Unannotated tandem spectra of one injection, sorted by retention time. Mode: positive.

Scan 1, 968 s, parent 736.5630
184.0255[0.08]
339.3412[0.04]
340.3397[0.07]
341.3412[0.04]
463.4424[0.03]
481.3155[0.03]
563.4471[0.03]
577.6221[0.03]
595.4668[1.00]
677.5220[0.11]
678.5905[0.43]
679.6667[0.03]
718.5039[0.38]
719.5162[0.05]

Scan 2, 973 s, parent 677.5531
184.0743[1.00]
185.0779[0.29]
186.0788[0.14]

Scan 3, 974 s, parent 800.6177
146.9825[0.45]
184.0740[0.13]
211.2064[0.03]
423.1870[0.02]
460.2552[0.03]
461.2545[0.03]
470.2676[0.02]
513.2422[0.04]
595.4734[0.21]
616.5091[0.02]
617.4567[1.00]
712.4898[0.12]
713.4959[0.21]
741.4484[0.12]

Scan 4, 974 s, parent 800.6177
460.3684[0.04]
461.2810[0.03]
617.4386[0.13]
712.5696[0.14]
713.5800[0.11]
741.4088[1.00]

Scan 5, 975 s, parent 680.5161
184.0405[1.00]
185.0349[0.33]
186.0315[0.11]
662.5325[0.06]
663.5081[0.03]

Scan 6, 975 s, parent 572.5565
135.0193[0.16]
136.0448[0.08]
149.1506[0.08]
225.1535[0.48]
226.1577[0.41]
227.1713[0.08]
254.2102[0.22]
255.2472[0.21]
272.2961[0.87]
273.2782[1.00]
274.3055[0.22]
328.3235[0.13]
329.3570[0.15]
497.5468[0.15]

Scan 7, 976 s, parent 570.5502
121.0935[0.04]
135.0855[0.09]
137.1229[0.05]
149.1902[0.08]
151.1165[0.04]
158.1290[0.04]
172.1463[0.04]
207.2598[0.04]
225.1880[0.39]
254.2614[0.20]
271.3319[0.04]
272.2809[1.00]
328.3100[0.14]
496.5129[0.11]

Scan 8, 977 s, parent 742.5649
184.0770[1.00]
404.6655[0.04]
453.3359[0.04]
461.3238[0.11]
559.4911[0.06]
570.5510[0.19]
601.5983[0.04]
618.5709[0.80]
683.5602[0.32]
684.5916[0.04]
697.5838[0.08]
706.4971[0.06]
724.7480[0.09]
725.7179[0.05]

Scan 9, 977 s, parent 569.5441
121.1484[0.04]
123.0905[0.06]
135.0598[0.11]
149.1768[0.05]
151.1566[0.04]
163.1564[0.05]
171.1775[0.03]
207.2178[0.04]
225.1327[0.38]
253.2888[0.20]
271.2728[1.00]
327.3306[0.13]
495.5909[0.10]
513.6031[0.03]

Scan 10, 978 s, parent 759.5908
255.0038[0.10]
476.2802[0.09]
559.5291[0.16]
574.7336[0.29]
575.6780[0.19]
605.6107[0.16]
635.6811[0.12]
700.6180[0.46]
701.6454[1.00]
716.5903[0.14]
725.2119[0.84]
741.5812[0.47]
742.5770[0.14]
743.3959[0.09]

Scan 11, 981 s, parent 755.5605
95.0858[0.04]
184.0741[1.00]
185.0782[0.13]
225.2221[0.03]
359.3293[0.03]
570.5493[0.45]
638.4647[0.02]

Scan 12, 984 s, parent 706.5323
184.0745[1.00]
185.0781[0.28]
186.0789[0.12]

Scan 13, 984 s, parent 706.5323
184.0456[1.00]
185.0359[0.32]
186.0178[0.12]

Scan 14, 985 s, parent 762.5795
131.0369[0.06]
136.0607[0.05]
173.2241[0.06]
184.0745[1.00]
185.0777[0.06]
333.3889[0.07]
361.0254[0.07]
422.4570[0.06]
440.8121[0.07]
593.1340[0.07]

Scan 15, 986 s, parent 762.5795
184.0515[0.45]
476.4675[0.11]
522.3774[0.12]
550.4097[0.34]
563.6221[0.24]
577.6403[0.61]
579.5512[0.08]
621.5117[1.00]
703.0789[0.10]
704.5320[0.65]
719.3115[0.09]
726.7040[0.07]
744.7179[0.10]
745.6870[0.06]

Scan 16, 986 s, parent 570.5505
123.1509[0.05]
125.0858[0.02]
135.0845[0.09]
137.1672[0.05]
149.0549[0.08]
158.1947[0.03]
172.2039[0.03]
207.2473[0.03]
225.1542[0.47]
226.0823[0.03]
272.2666[1.00]
371.3583[0.05]
496.5998[0.14]
553.5015[0.10]

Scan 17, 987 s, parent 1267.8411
543.5576[0.17]
727.5441[0.19]
745.4271[0.16]
827.7473[0.15]
899.9479[0.19]
1041.6659[0.19]
1060.1953[0.23]
1136.0391[0.24]
1173.8458[0.19]
1182.6740[0.25]
1191.9424[0.69]
1210.8193[0.17]
1211.9059[1.00]
1251.3007[0.18]

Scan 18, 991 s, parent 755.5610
184.0745[1.00]
185.0773[0.14]
570.5499[0.27]

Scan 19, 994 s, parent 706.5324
184.0498[0.03]
184.0744[1.00]
185.0780[0.27]
186.0788[0.12]

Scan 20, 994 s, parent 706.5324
184.0452[1.00]
185.0427[0.33]
186.0241[0.15]
565.5346[0.03]

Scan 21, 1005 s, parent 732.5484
184.0545[1.00]
185.0367[0.28]
186.0520[0.12]

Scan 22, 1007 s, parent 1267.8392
441.4517[0.09]
777.6720[0.07]
861.6863[0.12]
875.6902[0.20]
931.6501[0.17]
985.7638[0.15]
1040.7578[0.13]
1041.8040[1.00]
1097.0165[0.34]
1097.7705[0.52]
1150.0027[0.10]
1152.6669[0.16]
1235.1010[0.18]
1249.8069[0.19]

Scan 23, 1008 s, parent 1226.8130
875.6341[0.02]
931.6478[0.04]
985.4227[0.07]
1041.4453[0.34]
1096.2578[0.05]
1097.0360[0.14]
1097.6573[0.58]
1152.2295[0.07]
1153.5503[1.00]
1154.3706[0.04]

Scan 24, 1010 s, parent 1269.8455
615.3122[0.31]
694.4330[0.10]
730.4898[0.12]
749.8616[0.10]
876.6499[0.15]
930.5165[0.17]
985.4604[0.24]
986.5571[0.29]
1042.4570[1.00]
1079.4243[0.11]
1098.3220[0.32]
1099.6841[0.32]
1119.0494[0.16]
1154.4855[0.19]

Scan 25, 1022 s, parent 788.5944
184.0336[0.38]
458.5568[0.05]
589.5162[0.10]
603.4968[1.00]
647.6152[0.34]
712.6379[0.05]
727.9733[0.11]
728.5826[0.08]
729.5590[0.16]
730.5685[0.82]
745.5565[0.07]
770.3430[0.12]
771.0372[0.09]
771.7549[0.10]

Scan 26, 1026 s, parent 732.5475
184.0261[1.00]
185.0301[0.28]
186.0548[0.11]

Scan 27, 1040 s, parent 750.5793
184.1443[0.35]
392.4163[0.08]
461.2688[0.07]
498.4029[0.07]
542.5880[0.07]
565.6141[0.35]
567.5682[0.07]
589.2428[0.06]
609.4818[0.84]
690.6634[0.06]
691.6832[0.42]
692.6342[1.00]
732.7054[0.12]
733.9319[0.06]

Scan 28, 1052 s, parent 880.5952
184.0743[0.27]
271.8845[0.04]
319.7547[0.05]
465.2415[0.07]
509.2128[0.10]
560.7366[0.04]
579.8906[0.04]
605.4507[0.04]
623.4729[0.04]
697.5109[0.05]
793.4781[1.00]
841.7638[0.04]
852.0332[0.04]
870.7297[0.05]

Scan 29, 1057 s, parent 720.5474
184.0744[1.00]
185.0780[0.27]
186.0788[0.12]
720.5478[0.10]

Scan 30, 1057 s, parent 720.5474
184.0109[1.00]
185.0059[0.27]
186.0025[0.12]
596.5154[0.05]

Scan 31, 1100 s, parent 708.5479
184.0744[1.00]
185.0780[0.27]
186.0787[0.12]

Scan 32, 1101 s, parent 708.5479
184.0115[1.00]
184.9971[0.31]
185.9958[0.12]

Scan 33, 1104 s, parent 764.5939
91.0548[0.02]
93.0706[0.02]
95.0862[0.03]
104.1074[0.24]
121.1018[0.02]
184.0742[1.00]
337.2769[0.03]
339.2895[0.13]
623.5050[0.18]
746.5626[0.04]

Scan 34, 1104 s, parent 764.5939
184.0264[0.06]
579.6932[0.06]
623.4863[1.00]
706.5937[0.27]
746.5605[0.13]

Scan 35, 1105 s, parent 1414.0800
705.9254[0.07]
706.6189[0.63]
707.5795[1.00]
708.5642[0.54]
720.5958[0.09]
721.5706[0.15]
722.6471[0.10]
889.9167[0.04]
890.6809[0.06]
891.6720[0.04]
1355.1130[0.05]

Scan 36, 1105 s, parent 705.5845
184.0742[1.00]
185.0775[0.26]
186.0786[0.14]

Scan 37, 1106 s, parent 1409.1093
685.6257[0.03]
702.4053[0.03]
703.5702[0.54]
704.6849[0.03]
706.5200[0.79]
720.5791[0.08]
886.6276[0.03]
887.9084[0.04]
889.5293[1.00]

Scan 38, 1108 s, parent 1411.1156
703.6068[0.27]
704.6089[0.69]
705.6021[0.35]
706.5808[0.54]
707.5468[0.90]
708.5465[0.40]
718.5204[0.07]
720.5498[0.04]
721.6277[0.06]
722.6015[0.05]
887.8496[0.04]
889.5076[0.49]
890.6521[1.00]
891.6110[0.67]

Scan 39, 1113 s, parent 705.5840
184.0743[1.00]
185.0779[0.26]
186.0788[0.11]

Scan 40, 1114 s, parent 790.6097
184.0428[0.95]
262.2395[0.14]
506.4717[0.02]
524.5160[0.06]
591.6033[0.08]
603.9207[0.05]
604.7241[0.09]
605.5925[0.46]
610.5399[0.19]
628.6600[0.05]
649.6485[1.00]
732.5728[0.96]
747.3266[0.06]

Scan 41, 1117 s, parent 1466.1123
732.5702[0.70]
733.5739[1.00]
734.5585[0.56]
746.5984[0.09]
747.5580[0.16]
748.6128[0.08]
915.6750[0.03]
916.6404[0.07]
917.6327[0.04]
1407.0862[0.05]

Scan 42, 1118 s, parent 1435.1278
685.5774[0.03]
703.5184[0.56]
717.6892[0.04]
732.5767[0.80]
733.6248[0.02]
746.6702[0.10]
835.7709[0.02]
914.4991[0.06]
915.6017[1.00]

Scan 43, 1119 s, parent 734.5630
184.0441[1.00]
185.0523[0.28]
186.0488[0.10]

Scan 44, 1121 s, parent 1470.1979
720.6166[0.03]
732.5402[0.96]
733.5754[0.03]
738.5754[0.76]
746.6052[0.09]
752.7057[0.05]
835.6366[0.03]
915.0370[0.23]
915.6617[1.00]
921.6649[0.02]

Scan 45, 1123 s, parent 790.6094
184.0338[0.82]
524.3564[0.11]
604.6105[0.03]
605.5607[0.21]
649.6874[0.17]
732.5726[1.00]

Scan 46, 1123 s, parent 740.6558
184.0744[1.00]
184.0948[0.03]
185.0780[0.23]
186.0788[0.10]

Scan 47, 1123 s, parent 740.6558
184.0227[1.00]
185.0389[0.27]
186.0692[0.13]
599.6545[0.07]
722.6219[0.21]

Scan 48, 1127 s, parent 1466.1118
732.5945[0.60]
733.6047[1.00]
734.5911[0.49]
746.5859[0.08]
747.6016[0.14]
748.6796[0.09]
915.6302[0.04]
916.6361[0.06]
917.7367[0.04]
1406.4218[0.03]
1407.2363[0.03]

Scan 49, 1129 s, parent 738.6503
184.0292[1.00]
185.0336[0.17]
721.5868[0.21]

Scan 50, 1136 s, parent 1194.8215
563.2921[0.20]
619.3403[0.25]
675.4060[0.37]
728.2982[0.21]
729.5522[1.00]
731.6558[0.90]
784.4642[0.44]
785.5084[0.92]
787.4875[0.11]
839.8142[0.23]
841.2693[0.70]
843.5112[0.10]
896.9307[0.45]
899.5677[0.10]

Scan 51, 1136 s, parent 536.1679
91.0579[0.05]
149.0458[0.38]
167.0565[0.25]
221.0857[0.07]
223.0650[0.09]
225.0443[0.04]
239.0964[0.08]
281.0528[0.31]
299.0636[1.00]
341.0197[0.04]
344.9785[0.24]
355.0727[0.03]
359.0307[0.16]
415.0392[0.32]

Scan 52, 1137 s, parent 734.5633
184.0712[1.00]
185.0484[0.25]
186.0435[0.12]
482.4126[0.03]

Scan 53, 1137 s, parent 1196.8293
219.1758[0.65]
220.1792[0.29]
563.2313[0.69]
564.2346[1.00]
565.2372[0.48]
619.2938[0.33]
620.2977[0.61]
621.3008[0.36]
675.3572[0.34]
676.3604[0.67]
677.3635[0.44]
732.4234[0.70]
733.4269[0.53]
901.6155[0.32]

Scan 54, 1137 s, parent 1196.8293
620.3356[0.28]
676.3977[0.48]
729.2403[0.50]
730.2656[0.72]
731.4048[0.64]
732.4586[0.75]
785.3065[0.80]
786.2711[1.00]
787.2449[0.53]
841.4126[0.61]
842.3054[1.00]
843.3281[0.40]
897.6518[0.36]
898.5339[0.54]

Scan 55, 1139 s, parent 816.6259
184.1321[0.08]
478.4177[0.02]
629.8123[0.05]
630.7320[0.04]
631.7050[0.88]
673.4717[0.02]
675.0419[0.07]
675.7230[0.16]
756.6282[0.12]
757.8931[0.25]
758.6958[1.00]
772.6462[0.03]
773.7377[0.08]
799.7626[0.02]

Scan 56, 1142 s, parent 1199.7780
731.2936[0.08]
732.3865[0.15]
733.4115[0.11]
734.5234[0.11]
786.8256[0.08]
787.7721[0.15]
788.6752[0.09]
843.2233[0.09]
844.3141[0.18]
845.3384[0.10]
899.6180[0.20]
900.6223[0.12]
921.6732[1.00]
922.6521[0.44]

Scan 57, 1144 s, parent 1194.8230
563.3388[0.23]
619.3637[0.26]
675.4545[0.43]
727.9417[0.16]
729.2620[0.66]
731.5366[0.65]
783.9415[0.17]
785.2192[0.88]
787.5568[0.13]
840.9309[1.00]
843.7260[0.13]
896.6969[0.23]
897.4904[0.26]
899.7115[0.11]

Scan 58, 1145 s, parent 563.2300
148.9973[0.20]
159.0710[0.23]
161.0245[0.08]
171.0772[0.16]
189.0919[0.10]
201.0717[0.24]
213.0897[0.21]
231.0960[0.34]
249.1037[0.37]
367.2026[0.08]
379.1279[0.16]
397.1798[0.32]
415.2119[0.15]
457.2023[1.00]

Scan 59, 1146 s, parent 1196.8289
676.4056[0.53]
729.0910[0.61]
730.2205[0.73]
731.3237[0.78]
732.4429[0.65]
733.4365[0.37]
784.7944[0.42]
785.6534[0.82]
786.4012[0.88]
787.3109[0.60]
841.1171[0.73]
842.2938[1.00]
843.3296[0.57]
897.7057[0.43]

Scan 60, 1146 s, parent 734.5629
184.0730[1.00]
185.0951[0.29]
186.0986[0.14]

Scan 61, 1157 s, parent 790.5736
550.3715[0.10]
605.5938[1.00]
649.5937[0.20]

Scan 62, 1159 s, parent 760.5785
184.0743[1.00]
185.0779[0.22]
186.0787[0.08]

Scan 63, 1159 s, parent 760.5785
184.0624[1.00]
185.0412[0.23]
186.0254[0.07]
478.2731[0.02]
506.3159[0.04]
701.7264[0.04]
717.4969[0.03]

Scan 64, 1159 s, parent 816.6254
184.1165[0.04]
631.6098[1.00]
632.3464[0.03]
675.5974[0.10]
756.6293[0.04]
757.6146[0.05]
758.7413[0.11]

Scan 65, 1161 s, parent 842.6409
184.0847[0.03]
643.7712[0.03]
655.7096[0.03]
657.6355[0.34]
659.7428[0.03]
701.6093[0.17]
760.5300[0.27]
782.6533[0.05]
783.6027[0.13]
784.6219[1.00]

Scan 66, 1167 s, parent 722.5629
184.0540[0.03]
184.0743[1.00]
185.0779[0.27]
186.0786[0.11]
722.5590[0.05]

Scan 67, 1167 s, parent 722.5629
184.0593[1.00]
185.0676[0.28]
186.0675[0.12]
598.5740[0.12]
705.5475[0.03]

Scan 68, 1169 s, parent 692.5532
184.0743[1.00]
185.0779[0.26]
186.0787[0.12]
692.5577[0.09]

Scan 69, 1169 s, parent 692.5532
184.0430[1.00]
185.0630[0.30]
186.0566[0.12]
451.4233[0.06]
452.3836[0.04]

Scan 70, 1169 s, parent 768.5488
146.9825[1.00]
184.0743[0.71]
185.0781[0.05]
339.2914[0.02]
340.2950[0.03]
427.2258[0.03]
563.5061[0.44]
585.4883[0.63]
627.5275[0.07]
709.4810[0.22]

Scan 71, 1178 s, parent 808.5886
184.0125[1.00]
524.3779[0.04]
624.5902[0.08]
625.5821[0.03]
747.8896[0.08]
748.5717[0.39]
749.5464[0.14]

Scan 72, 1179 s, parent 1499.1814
746.5524[0.96]
747.5389[0.04]
752.7004[0.10]
753.6110[1.00]
760.5800[0.14]
767.6573[0.12]
929.5692[0.06]
936.6864[0.05]
1440.1053[0.05]

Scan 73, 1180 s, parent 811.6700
183.9973[1.00]
185.0944[0.22]
186.1097[0.06]
208.0473[0.09]
605.7075[0.06]
627.6070[0.07]
714.6135[0.19]
725.6485[0.13]
751.9975[0.10]
753.5861[0.96]
768.7915[0.06]
769.5920[0.10]
793.9266[0.11]
794.6240[0.17]

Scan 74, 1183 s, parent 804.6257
184.0083[0.10]
184.9983[0.02]
605.5574[0.87]
619.5417[1.00]
620.1971[0.04]
621.6015[0.02]
631.3325[0.02]
663.5270[0.57]
745.5683[0.07]
746.5800[0.88]
761.5099[0.03]

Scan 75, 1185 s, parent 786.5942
184.0398[1.00]
185.0584[0.24]
186.0646[0.05]
504.3753[0.03]
506.3232[0.03]
726.4840[0.03]
727.5085[0.04]
743.5536[0.03]

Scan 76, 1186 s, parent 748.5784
184.0742[1.00]
185.0778[0.26]
186.0787[0.11]
385.2755[0.10]
748.5811[0.04]

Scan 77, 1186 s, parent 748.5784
184.0330[0.57]
185.0403[0.15]
186.1404[0.06]
266.2711[0.05]
364.2568[1.00]
385.2905[0.49]
624.6029[0.03]
730.5453[0.19]

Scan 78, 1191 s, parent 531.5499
184.0724[0.04]
199.7934[0.02]
259.3133[0.14]
270.3101[0.02]
271.3138[1.00]
287.1044[0.02]
289.3244[0.22]
353.8932[0.02]
383.4313[0.02]

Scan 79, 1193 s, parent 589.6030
221.0832[0.08]
233.2711[0.13]
251.2615[0.28]
307.3563[0.12]
325.1287[0.10]
339.1765[0.07]
395.3534[0.10]
425.4741[0.15]
513.6236[0.54]
515.4297[0.11]
531.4336[1.00]
535.5387[0.12]
571.6602[0.09]
572.8908[0.17]

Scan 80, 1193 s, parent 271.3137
85.0694[0.14]
93.1170[0.55]
109.1292[0.51]
121.1516[1.00]
163.2115[0.71]
183.1156[0.26]

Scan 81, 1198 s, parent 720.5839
184.0741[1.00]
185.0777[0.25]
186.0784[0.11]

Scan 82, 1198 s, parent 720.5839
184.0394[1.00]
185.0633[0.29]
186.0336[0.12]
677.4592[0.03]

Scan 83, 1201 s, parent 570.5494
121.0439[0.05]
135.0649[0.09]
137.1450[0.04]
149.1706[0.05]
151.1305[0.03]
153.0379[0.04]
163.1135[0.03]
207.1786[0.05]
225.1689[0.41]
254.2838[0.22]
271.2945[0.05]
272.2874[1.00]
328.3826[0.13]

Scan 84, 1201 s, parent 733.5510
120.9669[0.48]
145.9987[0.05]
164.0094[1.00]
184.0745[0.16]
225.2229[0.03]
272.2985[0.03]
401.2086[0.04]
419.2196[0.03]
448.2842[0.08]
570.5511[0.81]
592.5331[0.81]
610.5433[0.04]
690.5106[0.24]
733.5534[0.07]

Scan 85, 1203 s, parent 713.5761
224.9952[0.02]
226.2262[0.02]
537.0598[0.02]
570.5480[0.11]
571.5560[0.13]
572.5568[1.00]

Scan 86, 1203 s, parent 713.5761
570.6036[0.11]
571.7383[0.17]
572.6130[1.00]

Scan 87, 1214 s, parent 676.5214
121.1019[0.04]
124.9380[0.05]
184.0762[0.04]
237.2228[0.04]
238.2259[0.04]
266.2861[0.07]
267.2897[0.07]
311.2601[0.63]
312.2635[1.00]
313.2663[0.62]
364.2624[0.10]
365.2659[0.11]
366.2709[0.08]
535.5139[0.12]

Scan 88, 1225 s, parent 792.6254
184.0132[0.17]
605.6804[0.04]
606.6536[0.03]
607.6335[0.33]
651.5576[1.00]
733.5797[0.20]
734.6515[0.72]
749.5765[0.05]
774.6978[0.06]

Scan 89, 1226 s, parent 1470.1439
734.6208[0.60]
735.6638[1.00]
736.6354[0.50]
748.6243[0.08]
749.6608[0.15]
750.7210[0.07]
917.6925[0.03]
918.7213[0.06]
919.7743[0.03]
1411.1188[0.05]

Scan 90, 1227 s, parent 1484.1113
704.8236[0.22]
736.5869[0.26]
737.3094[0.09]
738.8346[0.17]
740.5931[0.18]
747.7206[0.30]
748.7280[0.30]
749.7603[0.19]
750.6044[0.23]
768.7517[0.36]
794.6523[0.37]
1064.6356[0.20]
1117.6375[1.00]
1425.3003[0.30]

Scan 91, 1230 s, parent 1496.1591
734.6340[0.56]
735.6550[0.97]
736.6641[0.50]
748.7375[0.09]
749.6827[0.12]
750.7443[0.07]
760.6975[0.57]
761.6563[1.00]
762.6097[0.56]
774.6744[0.10]
775.6834[0.14]
776.7103[0.09]
918.7235[0.06]
1437.3684[0.07]

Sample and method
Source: Homo sapiens
Instrument: LTQ Orbitrap Velos
Study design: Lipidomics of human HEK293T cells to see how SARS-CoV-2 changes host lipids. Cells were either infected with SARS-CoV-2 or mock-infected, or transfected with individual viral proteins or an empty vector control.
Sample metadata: strain: HEK293T; time: 48 h; material: cells
Dataset: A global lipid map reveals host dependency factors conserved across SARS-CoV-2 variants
